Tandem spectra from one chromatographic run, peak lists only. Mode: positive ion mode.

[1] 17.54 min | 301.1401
mz: 171.054, 219.194, 227.250, 240.277, 241.139, 245.114, 259.281, 263.196, 269.241, 273.285, 283.191, 284.237
height: 64, 95, 80, 999, 169, 338, 86, 50, 57, 112, 527, 125

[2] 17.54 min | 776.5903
mz: 92.919, 104.107, 133.085, 146.982, 184.073, 260.029, 262.253, 277.968, 280.265, 300.198, 389.207, 448.282, 457.985, 492.344
height: 33, 56, 43, 50, 272, 38, 320, 47, 40, 35, 73, 999, 34, 471

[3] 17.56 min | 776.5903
mz: 184.174, 262.240, 448.274, 492.346, 596.570, 614.685, 691.346, 717.552, 718.582, 740.496, 741.590, 757.988, 758.668, 759.515
height: 65, 70, 999, 285, 157, 51, 43, 51, 78, 200, 100, 45, 88, 224

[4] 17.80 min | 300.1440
mz: 165.068, 168.044, 203.134, 226.233, 240.205, 242.892, 246.264, 247.192, 254.269, 258.190, 265.275, 282.097, 283.135, 287.060
height: 73, 154, 57, 82, 82, 68, 58, 53, 70, 83, 50, 653, 999, 51

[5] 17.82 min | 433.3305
mz: 85.056, 99.078, 127.039, 141.081, 148.970, 275.060, 289.099, 293.126, 307.177, 320.959, 322.958, 373.180, 415.173, 416.259
height: 404, 171, 649, 788, 221, 999, 864, 270, 232, 72, 57, 72, 120, 145

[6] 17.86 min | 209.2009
mz: 100.120, 135.161, 139.162, 148.998, 152.154, 153.108, 167.005, 173.080, 191.001
height: 71, 15, 166, 999, 24, 72, 526, 34, 790

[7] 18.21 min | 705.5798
mz: 124.999, 184.073, 185.077, 186.077
height: 19, 999, 251, 106

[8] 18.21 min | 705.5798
mz: 184.009, 185.027, 186.039, 686.496, 687.569
height: 999, 287, 109, 54, 136

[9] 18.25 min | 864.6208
mz: 550.392, 582.302, 725.649, 726.622, 779.565, 780.566, 804.635, 805.593, 806.596, 808.515, 826.475, 828.527, 846.724, 847.725
height: 92, 95, 67, 87, 291, 83, 235, 71, 999, 224, 165, 73, 131, 52

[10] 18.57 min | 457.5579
mz: 120.999, 122.141, 123.019, 399.170, 439.353
height: 999, 23, 15, 14, 20

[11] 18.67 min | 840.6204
mz: 478.430, 504.536, 526.312, 584.339, 655.551, 657.515, 755.564, 780.588, 781.595, 782.613, 793.616, 804.588, 805.629, 822.694
height: 88, 14, 270, 17, 141, 35, 421, 144, 83, 999, 23, 130, 33, 21

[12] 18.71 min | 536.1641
mz: 147.066, 149.045, 167.055, 221.084, 223.064, 225.043, 239.095, 281.051, 299.062, 326.966, 341.018, 344.976, 359.029, 415.037
height: 194, 349, 27, 125, 89, 22, 27, 999, 445, 132, 155, 112, 70, 430

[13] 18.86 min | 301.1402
mz: 181.054, 227.007, 230.929, 240.186, 240.976, 242.123, 245.206, 255.226, 282.326, 283.259
height: 91, 85, 73, 999, 213, 74, 160, 149, 58, 394

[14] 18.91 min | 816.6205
mz: 104.107, 127.848, 146.982, 184.073, 275.971, 277.966, 352.146, 435.370, 440.515, 478.329, 502.329, 504.338, 597.460, 597.915
height: 65, 64, 131, 569, 57, 90, 63, 66, 63, 412, 999, 85, 61, 73

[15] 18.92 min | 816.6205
mz: 478.441, 502.344, 633.397, 636.644, 675.590, 756.643, 757.770, 758.628, 780.638, 781.621, 797.035, 797.790, 798.844, 799.644
height: 184, 462, 54, 43, 134, 61, 108, 999, 225, 128, 55, 52, 90, 117

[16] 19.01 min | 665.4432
mz: 485.500, 532.601, 533.401, 552.576, 553.475, 605.261, 607.491, 608.369, 609.401, 630.620, 646.752, 647.526, 648.544, 656.828
height: 63, 182, 155, 66, 99, 90, 139, 135, 631, 912, 112, 938, 999, 81

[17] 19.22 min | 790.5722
mz: 184.039, 480.381, 550.373, 591.391, 605.512, 649.539, 731.544, 772.533, 773.561, 790.575
height: 999, 28, 111, 11, 81, 155, 51, 19, 39, 158

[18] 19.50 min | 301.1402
mz: 156.124, 171.133, 189.093, 227.247, 241.227, 244.105, 245.122, 259.182, 260.257, 283.084, 284.135
height: 245, 672, 270, 334, 870, 244, 387, 320, 319, 999, 589

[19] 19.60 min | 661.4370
mz: 437.189, 493.251, 549.313, 605.375, 661.439
height: 19, 239, 819, 999, 485

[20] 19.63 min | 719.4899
mz: 184.013, 185.079, 186.052, 477.378, 482.472, 659.411, 661.453, 683.610, 700.430, 701.667, 702.595
height: 999, 104, 15, 10, 11, 18, 16, 11, 11, 42, 21

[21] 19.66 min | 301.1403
mz: 153.143, 188.975, 191.237, 199.196, 201.101, 219.107, 240.288, 241.154, 245.064, 273.286
height: 39, 61, 50, 51, 60, 39, 999, 121, 135, 55

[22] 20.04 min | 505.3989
mz: 297.094, 356.926, 369.779, 420.934, 444.540, 445.408, 446.496, 447.439, 469.342, 479.326, 487.385, 488.430, 496.763, 497.371
height: 109, 206, 117, 257, 109, 234, 123, 446, 109, 103, 653, 999, 696, 167

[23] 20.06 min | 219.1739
mz: 83.120, 123.019, 135.084, 149.086, 157.943, 159.086, 160.117, 161.032, 177.143, 178.103, 191.156, 201.166, 202.074, 203.206
height: 48, 159, 137, 83, 29, 999, 189, 40, 292, 187, 132, 241, 76, 914

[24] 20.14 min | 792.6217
mz: 183.991, 262.152, 280.218, 368.390, 478.297, 600.502, 612.535, 614.589, 630.653, 651.536, 664.102, 734.548, 756.606, 774.539
height: 50, 532, 18, 33, 93, 31, 999, 132, 406, 55, 55, 164, 18, 110

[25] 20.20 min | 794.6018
mz: 184.053, 262.162, 263.273, 478.335, 613.755, 614.638, 632.742, 735.505, 736.741, 756.589, 757.626, 776.603, 782.579, 783.592
height: 999, 37, 31, 45, 33, 114, 34, 35, 29, 174, 52, 42, 20, 16

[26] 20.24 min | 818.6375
mz: 124.999, 146.982, 184.073, 201.879, 222.076, 250.219, 262.253, 264.271, 276.004, 360.380, 363.822, 478.330, 479.330, 504.346
height: 36, 69, 999, 32, 32, 30, 56, 45, 36, 28, 36, 260, 48, 175

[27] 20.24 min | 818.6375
mz: 184.034, 478.382, 479.233, 504.267, 562.218, 675.638, 676.714, 690.136, 758.420, 759.524, 760.534, 782.654, 799.595, 800.664
height: 65, 103, 42, 139, 35, 44, 28, 45, 134, 125, 999, 53, 41, 29

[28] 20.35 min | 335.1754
mz: 193.103, 197.173, 204.988, 213.141, 215.077, 223.052, 231.188, 243.179, 249.172, 271.152, 277.176, 279.109, 281.143, 305.065
height: 43, 22, 44, 82, 80, 229, 17, 410, 23, 389, 68, 999, 76, 40

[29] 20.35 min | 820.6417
mz: 184.009, 198.038, 478.437, 504.422, 637.468, 640.927, 651.507, 761.549, 762.570, 782.534, 783.568, 791.564, 802.229, 803.582
height: 505, 180, 17, 66, 20, 14, 114, 162, 897, 999, 274, 34, 33, 30

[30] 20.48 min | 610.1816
mz: 147.066, 149.045, 221.084, 239.095, 266.999, 281.051, 285.010, 299.062, 326.966, 344.977, 355.070, 400.985, 415.037, 418.995
height: 70, 128, 347, 65, 157, 235, 172, 109, 36, 28, 999, 168, 107, 34

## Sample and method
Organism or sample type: Homo sapiens
Mass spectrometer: LTQ Velos ETD
Sample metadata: clinical group: reference population (no known metabolic disease); method: lipidomics LC-MS/MS positive mode; material: cerebrospinal fluid
Project: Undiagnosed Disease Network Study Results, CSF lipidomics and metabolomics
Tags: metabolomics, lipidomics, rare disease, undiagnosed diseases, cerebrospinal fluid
